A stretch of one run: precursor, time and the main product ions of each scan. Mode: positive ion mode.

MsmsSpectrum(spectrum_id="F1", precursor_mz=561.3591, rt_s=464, mass=[89.057,123.114,153.161,236.096,251.001,257.155,279.218,281.115,311.299,393.041,428.253,479.250,519.355,554.138,559.365,561.358], int=[7,7,7,5,5,9,4,5,15,7,5,5,6,10,6,100])

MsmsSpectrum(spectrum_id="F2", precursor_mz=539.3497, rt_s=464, mass=[90.073,123.036,177.110,185.114,270.265,282.276,311.296,353.081,353.114,421.117,427.309,432.882,483.407,498.298,503.047,527.351,537.344,539.348], int=[10,6,10,6,5,5,6,6,9,5,6,4,6,6,4,5,15,100])

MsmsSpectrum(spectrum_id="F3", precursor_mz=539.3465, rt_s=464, mass=[80.945,89.060,123.079,135.003,176.999,211.116,254.141,265.148,289.174,311.292,311.320,392.742,416.277,503.993,515.354,522.446,523.026,525.348,537.373,537.844,539.349], int=[6,4,6,6,6,7,8,7,8,18,12,8,5,9,5,4,5,5,12,9,100])

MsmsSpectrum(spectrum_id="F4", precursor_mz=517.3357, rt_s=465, mass=[90.067,140.069,164.078,167.085,189.154,220.958,237.110,259.163,302.136,311.252,414.384,459.147,473.397,503.355,511.148,515.319,515.350,517.341], int=[6,9,7,7,6,7,5,11,7,9,5,6,5,9,5,12,11,100])

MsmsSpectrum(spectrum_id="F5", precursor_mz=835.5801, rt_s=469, mass=[175.079,175.112,267.263,279.229,287.881,301.049,312.303,333.054,349.227,372.009,385.245,403.018,409.028,501.321,635.396,654.570,655.564,708.773,709.514,833.506,833.554,835.575], int=[7,5,5,5,5,8,6,6,6,4,5,5,5,6,6,7,8,6,5,8,13,100])

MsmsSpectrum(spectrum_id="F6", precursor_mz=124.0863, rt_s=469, mass=[123.087,123.965,124.059,124.087], int=[15,10,5,100])

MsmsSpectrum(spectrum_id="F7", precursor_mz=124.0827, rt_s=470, mass=[83.064,106.911,115.968,124.085], int=[6,7,3,100])

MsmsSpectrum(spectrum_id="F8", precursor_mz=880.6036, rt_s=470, mass=[135.961,185.888,197.072,217.103,252.967,265.110,341.107,380.964,431.279,433.805,537.374,552.378,563.354,574.072,595.336,680.453,698.959,726.631,819.558,822.872,877.611,880.606], int=[10,11,12,8,10,10,9,12,11,9,11,11,9,11,7,9,8,9,7,8,19,100])

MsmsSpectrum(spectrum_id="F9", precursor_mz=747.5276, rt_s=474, mass=[137.054,192.148,217.103,263.240,266.954,288.026,297.115,311.301,413.371,429.381,436.752,473.160,484.373,534.966,537.446,561.319,673.552,683.034,709.179,743.513,745.504,747.523], int=[2,2,2,2,3,3,2,3,2,3,3,2,2,3,2,2,3,2,3,2,20,100])

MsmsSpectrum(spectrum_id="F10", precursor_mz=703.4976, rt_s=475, mass=[122.095,184.077,185.044,239.088,261.107,311.298,339.288,366.862,371.214,378.230,407.212,422.227,445.887,471.831,536.970,538.938,562.792,565.326,587.408,701.474,701.524,703.498], int=[1,1,1,1,1,1,1,1,1,1,1,1,1,1,1,1,1,1,1,1,3,100])

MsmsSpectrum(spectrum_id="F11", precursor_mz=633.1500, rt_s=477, mass=[111.083,123.111,153.088,189.062,211.095,225.068,283.845,286.004,311.288,324.981,357.064,360.025,372.111,421.317,447.117,469.353,485.373,612.482,629.907,631.413,631.460,633.151], int=[6,5,7,6,6,9,5,5,13,6,7,6,6,10,9,7,6,8,6,24,9,100])

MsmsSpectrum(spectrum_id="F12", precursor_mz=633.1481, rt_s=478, mass=[139.073,147.078,211.005,216.024,223.063,225.032,229.036,276.019,283.037,285.008,356.061,357.068,373.097,374.079,387.000,396.946,469.372,491.368,613.404,615.440,631.451,633.149], int=[5,5,4,4,6,7,4,4,5,5,5,11,12,6,7,4,5,4,7,5,8,100])

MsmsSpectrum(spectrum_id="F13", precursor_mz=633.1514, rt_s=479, mass=[133.085,225.053,226.044,260.965,276.151,294.216,300.065,336.987,357.073,358.769,372.104,373.104,374.090,381.005,427.290,431.077,443.349,483.344,630.436,631.449,631.486,633.153], int=[7,8,11,9,6,6,7,6,15,11,8,9,7,7,6,6,7,7,6,10,13,100])

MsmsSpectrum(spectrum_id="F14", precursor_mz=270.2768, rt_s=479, mass=[82.950,83.084,84.082,156.013,169.099,205.994,228.228,236.176,252.271,253.268,270.281], int=[12,5,18,6,5,6,6,7,5,5,100])

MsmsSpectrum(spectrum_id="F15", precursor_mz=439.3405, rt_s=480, mass=[123.021,135.114,157.099,163.903,181.124,201.162,205.195,220.870,221.152,223.093,237.111,245.104,257.189,262.087,287.195,361.072,378.220,393.996,424.737,437.251,437.345,439.339], int=[5,5,6,7,4,4,7,6,5,5,4,6,5,6,4,5,5,4,5,7,9,100])

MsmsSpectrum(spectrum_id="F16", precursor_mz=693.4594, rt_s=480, mass=[144.975,171.137,227.124,245.138,288.092,311.241,365.266,385.160,403.033,437.212,499.137,502.370,505.353,507.348,525.354,555.279,631.999,673.010,677.450,689.518,691.429,693.458], int=[6,10,10,11,7,7,6,6,7,7,8,7,15,9,7,6,5,6,6,8,6,100])

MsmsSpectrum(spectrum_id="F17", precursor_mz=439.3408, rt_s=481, mass=[149.095,175.145,187.147,192.071,203.184,205.156,242.851,264.872,270.145,285.106,285.229,297.926,299.116,301.207,301.233,355.310,383.271,401.798,403.018,437.238,439.347], int=[7,7,19,7,7,14,8,9,6,11,9,6,8,9,8,5,6,8,8,12,100])

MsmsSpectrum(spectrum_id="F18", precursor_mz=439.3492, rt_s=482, mass=[91.056,95.084,119.083,137.135,149.101,151.151,163.156,173.132,185.134,189.165,208.870,215.180,217.110,217.155,260.947,278.820,301.220,423.302,437.277,437.349,437.389,439.347], int=[3,3,4,3,3,5,3,4,3,5,4,3,3,5,3,3,5,3,4,3,3,100])

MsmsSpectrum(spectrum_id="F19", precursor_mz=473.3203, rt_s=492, mass=[123.111,147.116,171.015,229.101,249.065,250.068,263.858,305.130,306.133,317.205,345.013,354.864,361.133,361.191,362.197,363.167,363.203,385.754,417.255,418.248,419.278,473.322], int=[5,5,5,6,30,12,5,47,13,5,6,5,6,100,21,6,6,5,61,11,6,89])

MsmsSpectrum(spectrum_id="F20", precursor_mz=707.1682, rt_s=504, mass=[101.853,187.160,209.079,220.881,221.088,225.062,249.901,271.003,286.004,297.232,357.073,373.098,373.715,430.083,437.334,448.116,480.860,484.202,688.914,703.492,704.480,707.166], int=[3,3,3,3,2,2,2,3,3,2,2,4,2,2,2,4,2,3,2,2,2,100])

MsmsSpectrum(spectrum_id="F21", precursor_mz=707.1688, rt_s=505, mass=[121.078,147.070,153.089,173.080,217.119,225.063,284.815,287.003,299.094,301.067,358.237,371.105,372.077,410.972,421.278,448.115,486.124,540.237,607.485,644.973,669.218,707.167], int=[3,3,3,3,4,3,3,7,3,7,4,3,3,3,3,6,5,4,3,3,3,100])

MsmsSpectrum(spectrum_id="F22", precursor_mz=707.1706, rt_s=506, mass=[89.059,155.092,284.044,285.020,298.074,299.042,314.141,318.814,345.144,345.978,357.057,357.090,368.849,373.103,375.095,447.110,547.238,574.669,669.214,691.452,702.977,707.170], int=[5,4,4,6,4,5,5,4,5,5,4,9,4,10,4,4,5,5,4,6,6,100])

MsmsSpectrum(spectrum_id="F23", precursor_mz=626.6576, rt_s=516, mass=[113.133,175.120,190.897,191.898,204.970,205.981,229.907,243.940,245.934,246.920,267.940,286.975,331.953,394.982,414.968,478.989,541.013,569.860,622.018,623.028,623.085,624.035], int=[7,8,11,8,7,8,7,9,10,11,8,7,8,10,16,12,8,7,9,100,17,47])

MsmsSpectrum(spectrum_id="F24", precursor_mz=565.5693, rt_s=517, mass=[176.131,188.908,210.108,271.159,281.271,281.295,282.284,283.284,299.306,305.062,309.330,310.309,311.302,312.310,327.349,384.743,395.222,420.305,426.912,427.024,562.314,565.569], int=[10,8,8,9,9,11,33,14,14,12,29,55,9,8,17,9,8,11,9,9,13,100])

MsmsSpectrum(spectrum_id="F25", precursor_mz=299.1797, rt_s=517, mass=[180.923,184.883,237.998,253.170,271.145,272.184,282.203,283.176,297.243,297.279,299.184], int=[6,17,6,11,7,7,9,13,6,7,100])

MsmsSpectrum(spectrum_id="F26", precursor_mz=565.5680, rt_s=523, mass=[99.119,165.088,190.890,281.294,282.279,283.235,283.278,299.306,300.337,309.326,310.312,311.312,327.330,357.256,407.302,428.993,484.810,524.009,525.364,530.992,562.560,565.570], int=[2,3,3,13,54,3,13,13,3,14,49,16,8,3,3,3,2,5,2,4,3,100])

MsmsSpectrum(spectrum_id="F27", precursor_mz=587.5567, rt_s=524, mass=[80.944,137.022,153.064,158.962,172.997,190.092,190.898,239.116,248.864,283.149,291.135,305.156,307.188,319.103,327.952,336.969,420.874,421.343,427.195,497.447,585.451,587.549], int=[4,5,6,5,5,6,6,5,5,4,5,5,4,5,5,4,4,6,6,4,12,100])

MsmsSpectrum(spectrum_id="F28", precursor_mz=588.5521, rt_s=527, mass=[142.942,193.122,209.917,232.021,249.020,250.093,265.945,268.872,269.042,287.019,307.223,309.320,315.007,352.807,375.010,402.890,472.309,475.192,533.222,579.023,585.474,588.553], int=[15,21,16,15,20,19,16,16,15,15,16,17,20,17,15,18,14,24,16,14,15,100])

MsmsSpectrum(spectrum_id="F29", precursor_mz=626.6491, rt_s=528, mass=[190.905,191.904,191.952,212.913,231.940,232.936,286.997,288.926,293.134,326.834,330.958,331.948,332.962,333.941,354.959,460.922,476.987,478.994,541.013,559.029,623.032,624.030], int=[25,6,7,20,6,6,8,8,6,8,7,8,6,8,8,6,9,12,21,7,100,41])

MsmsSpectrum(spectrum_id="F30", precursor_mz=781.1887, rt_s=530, mass=[90.982,184.902,223.070,241.049,285.044,298.075,299.059,300.087,339.027,342.084,349.180,352.786,372.106,373.097,419.768,447.130,579.328,594.813,675.061,742.523,744.444,781.187], int=[7,5,5,5,7,6,4,9,5,5,6,7,6,13,5,7,6,5,5,5,7,100])
